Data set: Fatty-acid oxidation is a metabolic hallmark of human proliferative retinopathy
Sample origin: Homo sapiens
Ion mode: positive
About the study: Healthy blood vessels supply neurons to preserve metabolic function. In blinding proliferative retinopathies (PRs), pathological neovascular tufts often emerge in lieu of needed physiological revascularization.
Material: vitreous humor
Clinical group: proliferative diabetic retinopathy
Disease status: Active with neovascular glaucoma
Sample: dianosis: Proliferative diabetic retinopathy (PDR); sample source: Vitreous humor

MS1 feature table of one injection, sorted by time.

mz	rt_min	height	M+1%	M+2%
375.042	2.60	1.9e5	-	-
144.982	2.60	1.3e6	-	-
184.133	2.60	3.0e5	-	-
130.050	2.60	1.1e5	-	-
199.021	2.61	6.9e5	10	-
354.015	2.61	2.3e5	-	-
146.045	2.61	1.4e5	-	-
174.040	2.62	1.2e6	7	-
181.053	2.62	4.5e5	-	-
111.008	2.62	1.3e5	-	-
427.965	2.62	1.0e5	-	-
406.991	2.62	9.6e4	-	-
129.018	2.63	1.0e6	5	-
113.023	2.63	3.6e5	-	-
312.004	2.63	3.2e5	-	-
185.030	2.63	1.1e5	-	-
443.015	2.63	9.5e4	-	-
200.972	2.63	9.0e4	-	-
446.002	2.63	8.9e4	-	-
95.013	2.64	1.6e6	5	-
401.988	2.64	3.2e5	-	-
312.988	2.64	1.9e5	-	-
270.977	2.64	1.7e5	-	-
159.029	2.64	1.5e5	-	-
182.962	2.64	1.2e5	-	-
578.021	2.64	8.9e4	-	-
313.012	2.65	1.1e6	10	6
271.985	2.65	9.4e5	7	-
156.029	2.65	1.7e5	-	-
223.988	2.66	5.0e5	-	-
123.080	2.66	2.6e5	-	-
89.071	2.66	1.7e5	-	-
361.057	2.66	9.4e4	-	-
529.100	2.67	2.8e5	-	-
141.041	2.67	2.7e5	-	-
110.020	2.67	1.6e5	-	-
383.039	2.67	1.3e5	-	-
437.193	2.67	2.2e5	-	-
158.118	2.67	2.1e5	-	-
184.047	2.67	1.4e5	-	-
